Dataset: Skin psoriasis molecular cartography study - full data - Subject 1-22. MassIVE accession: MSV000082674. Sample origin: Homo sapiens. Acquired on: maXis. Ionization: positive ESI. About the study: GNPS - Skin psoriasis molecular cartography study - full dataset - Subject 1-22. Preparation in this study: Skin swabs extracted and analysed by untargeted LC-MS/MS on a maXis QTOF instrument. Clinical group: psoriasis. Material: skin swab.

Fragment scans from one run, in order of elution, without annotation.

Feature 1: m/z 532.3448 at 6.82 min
- >20%: 133.0909,171.1799,221.1550,239.1592,261.1435,397.1828,435.3715,452.3956,453.3954,530.3466

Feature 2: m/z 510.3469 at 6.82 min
- >20%: 311.2933,327.1937,510.3539
- 5-20%: 117.0913,127.0790,239.2398,247.1754,297.1950,301.2795,312.3011

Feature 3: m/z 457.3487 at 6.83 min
- >20%: 457.3480
- 5-20%: 241.1514,269.0697,331.2103,379.2021,438.3305,441.3110,454.1510,455.1829,455.3253

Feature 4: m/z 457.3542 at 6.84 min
- >20%: 270.2414,457.3499
- 5-20%: 109.1022,169.1910,171.1890,217.1428,271.1690,421.3463,439.2308,439.3536

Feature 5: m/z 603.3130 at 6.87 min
- >20%: 603.3167
- 5-20%: 484.3594
- <5%: 116.0808,117.0847,243.1290,261.1193,425.2818,483.3907,499.3517,524.3703

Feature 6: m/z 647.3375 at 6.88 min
- >20%: 647.3409
- 5-20%: 527.4026,528.3962
- <5%: 117.0899,133.0950,184.0694,193.1227,277.2207,645.3405,645.4121

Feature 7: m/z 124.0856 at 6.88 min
- >20%: 124.0872
- 5-20%: 123.0919,124.0337
- <5%: 123.0639,123.1143

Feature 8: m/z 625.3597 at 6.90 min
- >20%: 545.4008,546.4081,622.0307,623.0344
- 5-20%: 229.9214,245.9342,331.9546,455.9962,540.0076,547.4155

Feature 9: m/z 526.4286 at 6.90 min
- >20%: 133.0826,191.1847,327.2040,328.2052,509.4116,526.4232
- 5-20%: 195.1203,397.2252,400.2669,510.4125

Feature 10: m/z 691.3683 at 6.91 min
- >20%: 691.3660
- 5-20%: 571.4151
- <5%: 239.1186,348.2821,471.3589,503.2675,572.4196,591.4388,688.4393,689.3366

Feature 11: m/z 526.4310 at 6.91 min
- >20%: 133.0847,229.1580,289.1502,327.2165,377.3289,386.2116,509.3925,510.4149,511.4121,526.4372

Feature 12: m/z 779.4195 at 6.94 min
- >20%: 779.4155
- 5-20%: 659.4709,660.5043,679.4679,693.9809
- <5%: 239.0971,313.1825,504.3013,699.5366,777.4885

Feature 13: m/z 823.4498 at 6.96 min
- >20%: 823.4442
- 5-20%: 133.0837,227.1223,291.1573,309.2867,563.3655,704.5050,722.5074,723.5312,821.5074

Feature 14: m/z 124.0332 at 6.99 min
- >20%: 97.1033

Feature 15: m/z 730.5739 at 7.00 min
- >20%: 166.0880,173.1534,194.1251,197.0781,231.1653,231.1936,273.2487,349.2654,363.1980,469.2521

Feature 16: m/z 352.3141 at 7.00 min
- >20%: 180.0039,209.1092,239.1392,303.1915,313.2940,331.3033
- 5-20%: 95.0151,111.1124,267.2525,310.2791

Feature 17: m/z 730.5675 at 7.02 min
- >20%: 89.0630,104.0775,175.1352,242.1625,299.1820,467.3529,632.4199,672.4032,713.5605,730.5624

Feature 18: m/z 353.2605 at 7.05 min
- >20%: 95.0864,313.2915,331.3057,332.3054,349.3100
- 5-20%: 99.0617,113.0786,173.0947,251.2887,291.2715

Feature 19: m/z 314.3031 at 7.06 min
- >20%: 155.1152,185.1115,223.0737,230.1263,256.2587,271.1625,296.2982,297.1454,297.2808,312.3648

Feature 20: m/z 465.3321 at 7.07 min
- >20%: 295.1720,383.3159,465.3279
- 5-20%: 168.1058,175.1470,187.1135,223.0679,229.2119,286.2797,384.3080

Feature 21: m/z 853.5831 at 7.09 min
- >20%: 808.0032,853.5812
- 5-20%: 89.0604,131.0695,183.1020,618.4820,675.9830,808.9831,849.6427,850.0417

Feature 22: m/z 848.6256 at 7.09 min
- >20%: 131.0721,177.1117,807.9946,848.6245
- 5-20%: 117.0898,292.1364,435.0941,449.2798,477.2913,809.0078

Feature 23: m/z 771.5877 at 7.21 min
- >20%: 173.1541,174.1529,175.1342,231.1989,289.2353,771.5805
- 5-20%: 115.1130,249.2081,290.2450,319.2059

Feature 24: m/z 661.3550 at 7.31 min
- >20%: 661.3540
- 5-20%: 133.0860,177.1136,194.1226,205.2018,427.7925,451.3537,453.3223,541.3995,581.4623

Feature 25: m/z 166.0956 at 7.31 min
- >20%: 124.0865,166.0980

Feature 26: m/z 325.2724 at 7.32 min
- >20%: 147.1723,207.2152,221.2293,277.2866,285.2762,285.9067,305.2159

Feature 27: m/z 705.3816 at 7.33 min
- >20%: 705.3879
- 5-20%: 89.0584,117.0908,233.1760,447.3294,585.4576,586.4335,625.4870,626.4861,701.4554

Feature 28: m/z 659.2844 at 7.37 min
- >20%: 217.1181,659.2834
- 5-20%: 103.0724,139.1090,175.1313,229.2136,251.1223,338.0261,471.3629,657.4648

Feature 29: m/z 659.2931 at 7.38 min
- >20%: 659.2844
- 5-20%: 174.1289,187.1472,189.1322,217.0837,227.1268,260.0978,337.2389,427.3825,467.3594

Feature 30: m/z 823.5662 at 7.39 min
- >20%: 823.5723
- 5-20%: 125.1015,233.1664,297.1802,491.2511,504.1967,535.3149,597.3000,820.6246,821.5121

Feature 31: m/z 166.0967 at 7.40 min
- >20%: 166.0951
- 5-20%: 107.0637,125.0789
- <5%: 124.0883

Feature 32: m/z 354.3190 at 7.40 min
- >20%: 313.2899,331.3081,332.3100,354.3205
- 5-20%: 83.0886,95.0192,95.0841,97.0493,131.0884,349.3112

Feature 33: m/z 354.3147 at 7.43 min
- >20%: 313.2905,331.3021,332.2986,354.3148
- 5-20%: 79.0214,135.0817,147.0803,165.0841,200.1480,253.0946

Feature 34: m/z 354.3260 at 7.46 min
- >20%: 331.3014
- 5-20%: 99.0631,131.0883,313.2925,332.3070,349.3022
- <5%: 135.0858,285.2667,314.2828,350.3203

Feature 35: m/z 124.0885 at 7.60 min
- >20%: 124.0861
- <5%: 115.9660

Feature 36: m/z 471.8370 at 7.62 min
- >20%: 86.1060,89.0633,133.0869,188.1030,221.1391,225.2605,309.2037,351.2072,463.3363,463.8241

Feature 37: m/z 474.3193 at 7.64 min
- >20%: 89.0664,111.1210,133.0898,134.0883,137.1358,167.0965,177.1143,441.3516,456.3335,463.3203

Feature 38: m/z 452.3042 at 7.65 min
- >20%: 101.0915,109.1004,115.1102,133.0851,159.1170,187.1466,257.2297,261.1268,391.3379,435.3524

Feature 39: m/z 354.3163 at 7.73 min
- >20%: 331.3021,354.3179
- 5-20%: 95.0174,313.2907,332.3065,349.3134
- <5%: 111.1196,117.0718,121.0650,350.3184

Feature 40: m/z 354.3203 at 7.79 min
- >20%: 331.3025,332.3039,354.3194
- 5-20%: 131.0889,313.2912,314.2974,349.3098
- <5%: 77.0033,167.1856,333.3030

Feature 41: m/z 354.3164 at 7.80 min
- >20%: 331.3022,332.3048,354.3186
- 5-20%: 111.1112,113.1289,117.0733,313.2902,314.2954,349.3136,349.3525

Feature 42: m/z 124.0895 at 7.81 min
- >20%: 124.0878
- 5-20%: 123.0904,124.0367
- <5%: 124.1418

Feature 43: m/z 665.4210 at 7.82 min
- >20%: 665.4259
- 5-20%: 109.0030,137.0092,169.0878,245.1562,477.3161,643.5778,662.4498,663.4047,663.4631

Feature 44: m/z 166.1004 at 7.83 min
- >20%: 124.0852,166.0988

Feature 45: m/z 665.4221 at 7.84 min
- >20%: 665.4266
- 5-20%: 85.0389,121.0156,155.0180,211.0848,391.3030,409.1730,477.3218,643.5907,663.4406

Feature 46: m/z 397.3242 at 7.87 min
- >20%: 397.3277
- 5-20%: 197.1347,213.0920,296.2914,299.1625,305.2200,311.1659,319.1768,341.2365,370.0898

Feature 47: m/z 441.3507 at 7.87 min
- >20%: 121.1002,133.1001,186.0598,191.1098,217.2040,233.1717,253.1011,339.2986,421.3820,439.2403

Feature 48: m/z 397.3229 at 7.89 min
- >20%: 124.1234,143.0700,288.2645,296.2993,371.2048,377.3036,395.3029

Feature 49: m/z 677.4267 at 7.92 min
- >20%: 117.0926,423.1918,677.4269
- 5-20%: 171.1001,227.1227,421.1873,465.3297,491.3399,503.3288,505.3435

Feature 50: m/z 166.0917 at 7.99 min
- >20%: 124.0865
- 5-20%: 107.0558,121.0513,150.0573

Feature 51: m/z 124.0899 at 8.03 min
- >20%: 124.0869
- 5-20%: 123.0913,124.0363
- <5%: 123.0597

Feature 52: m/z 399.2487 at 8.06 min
- >20%: 191.0692,296.2982,341.1611,399.2459
- 5-20%: 123.0781,125.0243,177.1090,199.1515,329.1713,383.3455

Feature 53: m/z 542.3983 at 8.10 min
- >20%: 101.0998,115.1118,117.0902,173.1552,175.1380,231.2000,233.1782
- 5-20%: 89.0632,133.0831,177.1104

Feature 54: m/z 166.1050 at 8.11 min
- >20%: 124.0840,125.0938,148.0870
- 5-20%: 151.0118

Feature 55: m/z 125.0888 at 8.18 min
- >20%: 124.0874,125.0824
- 5-20%: 124.0365,125.0333
- <5%: 123.9448,124.0648

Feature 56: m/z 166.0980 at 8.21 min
- >20%: 166.0979
- 5-20%: 124.0846,125.0881,149.0231

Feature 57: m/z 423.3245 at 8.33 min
- >20%: 423.3206
- 5-20%: 190.0319,237.1266,243.2348,254.0377,277.2126,281.0992,338.1786,361.2650,363.3325

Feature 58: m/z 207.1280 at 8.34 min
- >20%: 165.1139,166.0926,207.1249
- 5-20%: 109.1013,138.0519,146.0596,150.0634,189.0838,190.0562
- <5%: 167.1008

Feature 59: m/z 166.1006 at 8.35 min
- >20%: 124.0857,166.0978
- 5-20%: 125.0917,148.0875,149.0831

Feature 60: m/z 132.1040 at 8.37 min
- >20%: 86.0957,121.9652,132.1026

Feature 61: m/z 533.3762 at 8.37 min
- >20%: 533.3774
- 5-20%: 103.0784,117.0921,147.1030,169.0313,198.0838,257.0912,261.1426,403.1811,405.2959

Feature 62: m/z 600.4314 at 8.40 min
- >20%: 115.1124,117.0904,173.1537,231.1938,233.1732
- 5-20%: 232.1982,289.2350,291.2133,429.2883,487.3186

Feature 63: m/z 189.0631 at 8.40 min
- >20%: 130.0298,147.0481,162.1029,170.1140,173.0697

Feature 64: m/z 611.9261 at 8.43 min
- >20%: 173.1532,611.9242
- 5-20%: 115.1116,243.1765,272.2000,411.3580,608.9445,609.4448
- <5%: 231.1924,301.2196

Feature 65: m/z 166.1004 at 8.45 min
- >20%: 166.0968
- 5-20%: 124.0851
- <5%: 125.0689,125.0894

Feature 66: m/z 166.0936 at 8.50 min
- >20%: 166.0973
- 5-20%: 124.0854
- <5%: 120.0789,125.0731,125.0850

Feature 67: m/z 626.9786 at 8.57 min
- >20%: 115.1112,117.0921,173.1534,231.1953,233.1767
- 5-20%: 81.0299,175.1344,214.1544,289.2368,347.2793

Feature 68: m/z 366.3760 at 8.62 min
- >20%: 284.2926,366.3775
- 5-20%: 211.0912,221.0883,227.0100,285.3091,291.2027
- <5%: 348.3487

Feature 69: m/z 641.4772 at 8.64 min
- >20%: 411.3719,639.4486,641.4766
- 5-20%: 99.0451,99.0835,103.1071,179.0981,188.1607,273.2163,552.0399

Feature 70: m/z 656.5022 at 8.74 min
- >20%: 115.1109,117.0916,173.1537,175.1329,231.1945,233.1746
- 5-20%: 81.0315,214.1574,243.1767,429.2807

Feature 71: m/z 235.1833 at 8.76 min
- >20%: 86.0955,100.1086,191.0094

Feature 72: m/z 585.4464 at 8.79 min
- >20%: 411.3578,412.3645
- 5-20%: 101.0646,123.0414,123.0792,177.1239,373.1852,397.3597,413.3690,531.2365

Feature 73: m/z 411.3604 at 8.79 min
- >20%: 411.3631
- 5-20%: 97.0616,183.0402,211.0380,253.1971,271.2092,311.2267,315.1928,393.3540,409.3594

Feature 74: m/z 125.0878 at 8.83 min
- >20%: 124.0867
- 5-20%: 125.0882
- <5%: 123.9621,123.9840,124.0390

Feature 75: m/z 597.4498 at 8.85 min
- >20%: 411.3594,412.3699
- 5-20%: 101.0687,117.0947,129.0566,167.1039,223.0913,271.1936,315.1418,594.3152

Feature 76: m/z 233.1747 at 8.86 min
- >20%: 104.0055,149.0703,173.0401,190.0883,190.8880,190.9102,191.1590

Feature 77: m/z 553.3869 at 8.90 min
- >20%: 313.1789,553.3911
- 5-20%: 167.0981,262.2542,314.1850,314.2054,328.1293,535.4976,550.5768,551.6594

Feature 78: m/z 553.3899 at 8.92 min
- >20%: 553.3937
- 5-20%: 119.0847,158.0402,232.1327,249.1924,262.2461,310.3196,313.1774,314.1931,325.2166

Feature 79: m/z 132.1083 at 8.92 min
- >20%: 86.0986

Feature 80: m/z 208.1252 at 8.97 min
- >20%: 148.0867,150.0653,162.0790,165.0825,165.1123,166.1100,208.1237
- 5-20%: 168.0763

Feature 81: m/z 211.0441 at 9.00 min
- >20%: 152.0044,168.0759,211.0423
- 5-20%: 167.9381

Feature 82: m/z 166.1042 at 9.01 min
- >20%: 124.0859
- 5-20%: 125.0703,125.0921

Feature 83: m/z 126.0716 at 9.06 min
- >20%: 125.0846,126.0667
- <5%: 126.3772

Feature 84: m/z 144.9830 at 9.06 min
- >20%: 121.9660,144.9799
- 5-20%: 102.0623,103.0458,103.9519,104.0434,122.9653,131.9642,132.9686
- <5%: 84.0547

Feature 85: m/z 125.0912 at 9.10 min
- >20%: 98.0703

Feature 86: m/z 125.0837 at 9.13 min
- >20%: 125.0866
- 5-20%: 83.0609,107.0608,108.0767

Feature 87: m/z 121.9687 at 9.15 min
- >20%: 121.9660,122.0676,122.0938

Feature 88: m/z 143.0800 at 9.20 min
- >20%: 101.0756,143.0823
- 5-20%: 100.0895

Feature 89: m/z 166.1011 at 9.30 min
- >20%: 124.0896,166.0971
- 5-20%: 120.0874,125.0792,151.0079

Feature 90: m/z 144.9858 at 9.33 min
- >20%: 104.0470,121.9649,144.9820
- 5-20%: 85.0373,131.9609
- <5%: 80.9415,131.9148,132.1316

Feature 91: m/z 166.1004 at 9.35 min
- >20%: 166.0976
- 5-20%: 124.0836
- <5%: 108.9977,125.0726,148.0952

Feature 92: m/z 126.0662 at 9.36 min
- >20%: 125.0854,126.0668,126.0914

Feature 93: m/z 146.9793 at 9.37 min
- >20%: 123.9625,146.9810
- 5-20%: 104.0111,104.0460,130.0225,133.9626
- <5%: 105.0022

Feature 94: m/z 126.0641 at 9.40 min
- >20%: 125.0894,126.0678,126.0867
- 5-20%: 125.0350,126.0251,126.1302

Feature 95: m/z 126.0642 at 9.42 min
- >20%: 126.0662
- <5%: 124.0865

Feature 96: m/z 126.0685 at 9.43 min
- >20%: 125.0819,126.0654
- 5-20%: 126.0212,126.0988

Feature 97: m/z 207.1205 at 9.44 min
- >20%: 107.9668,147.0627,164.1228,165.1119,166.0912,191.0986

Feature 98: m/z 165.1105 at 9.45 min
- >20%: 124.0895,165.1127
- 5-20%: 107.9654,125.0877,147.0977

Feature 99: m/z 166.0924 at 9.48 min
- >20%: 97.0745,124.0862
- 5-20%: 125.0920,151.0100

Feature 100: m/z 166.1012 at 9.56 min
- >20%: 166.0986
- 5-20%: 124.0906,125.0695,148.0857
